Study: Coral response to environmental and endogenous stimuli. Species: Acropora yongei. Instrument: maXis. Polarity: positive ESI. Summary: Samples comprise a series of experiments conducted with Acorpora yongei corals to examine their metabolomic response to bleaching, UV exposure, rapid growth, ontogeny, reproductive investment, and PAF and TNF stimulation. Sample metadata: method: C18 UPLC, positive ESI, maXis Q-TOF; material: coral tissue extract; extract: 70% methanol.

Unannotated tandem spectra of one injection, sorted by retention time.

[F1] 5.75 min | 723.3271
128.9535(539)
137.0638(529)
138.1330(600)
158.9633(559)
194.1315(749)
277.1352(569)
290.0238(749)
326.1705(669)
362.8606(559)
380.6564(619)
451.2471(629)
561.3043(999)
566.3357(549)
688.1630(539)

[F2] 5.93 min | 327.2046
91.0538(78)
109.0658(205)
111.0429(92)
121.1077(73)
137.0596(999)
137.1251(82)
138.0614(145)
143.0895(95)
149.0910(76)
151.0741(107)
165.0971(76)
175.1092(90)
176.1160(94)
222.1983(73)

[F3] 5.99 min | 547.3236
98.9853(50)
104.1069(110)
137.0614(71)
141.0958(51)
184.0721(999)
185.0748(160)
185.9886(50)
186.0713(55)
236.1480(55)
243.0855(50)
293.1672(61)
359.2263(74)
364.9522(51)
374.2648(56)

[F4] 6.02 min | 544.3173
147.1237(155)
173.0132(158)
183.0513(348)
184.0727(999)
194.0811(166)
228.0856(214)
276.0654(166)
361.2731(177)
377.1959(169)
398.2494(158)
414.7318(190)
437.2517(169)
485.2014(551)
486.2042(163)

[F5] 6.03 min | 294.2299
93.0726(131)
105.0714(214)
109.0658(154)
119.0861(187)
120.0914(102)
123.0780(102)
125.0575(114)
134.1112(119)
137.0580(999)
159.9632(119)
170.1172(109)
216.0869(105)
219.1225(102)
243.0819(111)

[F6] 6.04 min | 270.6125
118.9221(508)
136.9304(786)
154.9407(719)
172.9524(312)
176.9615(222)
192.9554(663)
194.9715(207)
197.9926(199)
207.0780(193)
210.8668(205)
210.9666(999)
228.9784(263)
236.0031(207)
246.9854(286)

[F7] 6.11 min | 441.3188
121.1022(466)
147.1130(484)
155.0846(560)
157.1006(620)
169.1006(454)
170.1055(466)
171.1143(500)
183.1134(645)
197.1333(481)
211.1478(833)
251.1764(542)
253.1934(584)
341.1670(999)
363.2619(524)

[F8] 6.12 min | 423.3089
155.0899(99)
157.1000(999)
158.9595(86)
159.1159(115)
169.1139(80)
209.1110(86)
211.1466(130)
216.1013(80)
305.2383(80)
359.1913(101)
363.1487(92)
363.2646(820)
364.2711(220)
387.3158(80)

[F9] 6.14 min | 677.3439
95.0841(999)
123.1198(734)
273.0676(831)
280.2540(710)
291.0880(782)
301.0250(710)
305.1063(807)
341.2155(891)
355.1537(903)
382.1942(710)
383.2230(867)
435.2561(891)
440.9504(771)
453.8862(722)

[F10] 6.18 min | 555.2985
177.0283(51)
233.0904(264)
234.0942(31)
289.1538(999)
290.1559(161)
307.1653(92)

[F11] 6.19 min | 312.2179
66.8899(114)
98.9843(999)
111.0454(126)
112.9917(118)
123.0802(130)
136.9351(116)
171.1207(120)
172.9871(118)
174.9822(124)
175.0296(138)
177.1581(148)
181.0761(138)
263.0747(173)
277.0948(126)

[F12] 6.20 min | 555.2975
104.1073(135)
146.9904(58)
177.0324(83)
184.0748(96)
233.0909(267)
242.2795(51)
289.1539(999)
290.1584(172)
291.1976(56)
307.1199(56)
307.1608(165)
459.2533(211)
460.2496(72)
518.3096(61)

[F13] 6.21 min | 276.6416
104.1056(328)
105.1145(217)
118.9224(237)
130.0246(227)
157.9762(230)
169.1041(234)
184.0739(999)
184.9561(220)
207.0591(227)
210.9698(281)
236.9839(481)
237.9856(391)
239.2347(257)
258.0396(254)

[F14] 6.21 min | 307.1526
104.1074(744)
112.9910(999)
124.9986(409)
136.9320(422)
148.0347(222)
162.9466(526)
180.9580(338)
184.0730(726)
185.0771(213)
192.9580(581)
198.9661(244)
228.9788(315)
240.0265(391)
284.0222(229)

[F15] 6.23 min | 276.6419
104.1073(924)
112.9908(387)
133.1034(272)
137.0335(231)
139.0303(228)
149.0363(238)
158.0336(224)
161.0957(296)
162.9473(398)
180.9596(235)
184.0729(999)
185.0747(326)
228.9782(299)
261.0262(251)

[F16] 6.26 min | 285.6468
98.9873(267)
104.1103(379)
112.9880(483)
113.9967(234)
133.0097(234)
136.9286(305)
154.9394(371)
162.9493(282)
184.0715(999)
226.0146(256)
229.1119(249)
236.0347(241)
240.0324(349)
273.0090(420)

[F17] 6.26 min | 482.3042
122.0976(98)
168.0789(323)
173.0239(85)
213.0757(91)
228.0197(82)
240.0910(108)
269.2536(82)
308.2876(116)
310.3087(999)
311.3107(316)
322.1891(93)
328.3200(87)
419.3003(85)
464.1930(86)

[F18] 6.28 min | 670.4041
176.9912(79)
184.0725(999)
185.0771(206)
194.1088(76)
207.0271(70)
251.1248(88)
339.1577(93)
357.1992(93)
403.2054(79)
426.3631(72)
482.3621(137)
654.4412(74)
667.3678(75)
668.3729(75)

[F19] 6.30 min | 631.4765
165.1422(31)
318.2991(999)
319.3023(174)
336.3151(111)
485.2872(34)

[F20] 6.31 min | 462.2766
104.1242(332)
120.9881(164)
151.1049(166)
159.1485(161)
168.1096(254)
171.1502(169)
184.1055(257)
201.1629(230)
230.1803(161)
277.1601(154)
299.1441(156)
419.3301(999)
420.3354(200)
445.3453(188)

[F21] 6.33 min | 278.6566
104.1255(696)
113.0125(489)
131.0261(253)
158.0679(205)
162.9777(412)
184.1079(999)
192.9930(578)
199.0038(259)
211.0067(316)
229.0213(291)
237.0256(279)
255.0395(217)
260.7055(872)
269.7086(365)

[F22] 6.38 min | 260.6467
104.1262(999)
113.0135(244)
118.9426(163)
125.0256(193)
136.9560(339)
161.9937(166)
162.9764(422)
172.9849(200)
180.9896(162)
184.1080(685)
192.9936(379)
211.0090(298)
229.0236(379)
237.0280(165)

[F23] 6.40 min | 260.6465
104.1081(573)
112.9925(495)
118.9236(288)
136.9319(590)
162.9476(455)
172.9541(297)
180.9569(567)
184.0718(731)
192.9572(394)
198.9694(300)
210.9674(999)
216.9784(487)
228.9762(412)
254.9932(345)

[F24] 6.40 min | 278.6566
104.1073(857)
107.0844(393)
109.1001(677)
112.9953(397)
118.9210(400)
123.1148(404)
131.0035(397)
136.9314(524)
154.9414(531)
162.9445(408)
180.9553(643)
184.0703(621)
192.9565(711)
210.9668(999)

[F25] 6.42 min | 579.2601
184.0756(117)
232.0052(111)
249.0141(155)
269.1852(122)
290.0542(147)
341.0560(195)
347.1943(111)
353.2643(999)
356.2827(130)
357.8321(125)
382.2187(109)
472.2851(112)
576.3870(135)
579.2681(139)

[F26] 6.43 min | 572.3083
104.1076(476)
168.9359(251)
184.0759(190)
239.1393(255)
354.9316(221)
445.2715(999)
446.2762(272)
452.2524(217)
485.2125(472)
504.3406(309)
505.3489(353)
529.2586(262)
564.6790(221)
570.3280(449)

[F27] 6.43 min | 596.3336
104.1130(170)
125.0577(136)
163.1126(148)
180.0789(152)
184.0745(999)
189.0744(218)
201.0155(152)
242.1029(152)
289.1738(143)
318.2386(139)
375.0259(225)
375.0969(136)
419.3577(143)
578.2950(157)

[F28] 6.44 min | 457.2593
135.0837(518)
176.9935(466)
197.0801(489)
207.0965(511)
211.0994(540)
224.1450(533)
245.2221(466)
276.1027(474)
308.1918(496)
335.2401(459)
339.2383(466)
372.7460(459)
382.2892(481)
417.2272(999)

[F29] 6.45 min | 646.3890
104.1063(938)
132.1026(628)
186.1137(628)
288.9315(587)
361.2726(618)
384.2645(659)
425.1899(618)
481.2110(608)
491.3178(659)
500.4783(752)
504.3388(999)
521.3272(598)
589.3096(968)
597.2620(598)

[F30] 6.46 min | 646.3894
95.0920(729)
104.9879(666)
109.0289(666)
110.9763(635)
132.1021(603)
144.0805(645)
295.1706(666)
318.2467(957)
381.2113(645)
389.3048(801)
530.3577(666)
578.3329(697)
587.2950(999)
644.4127(874)
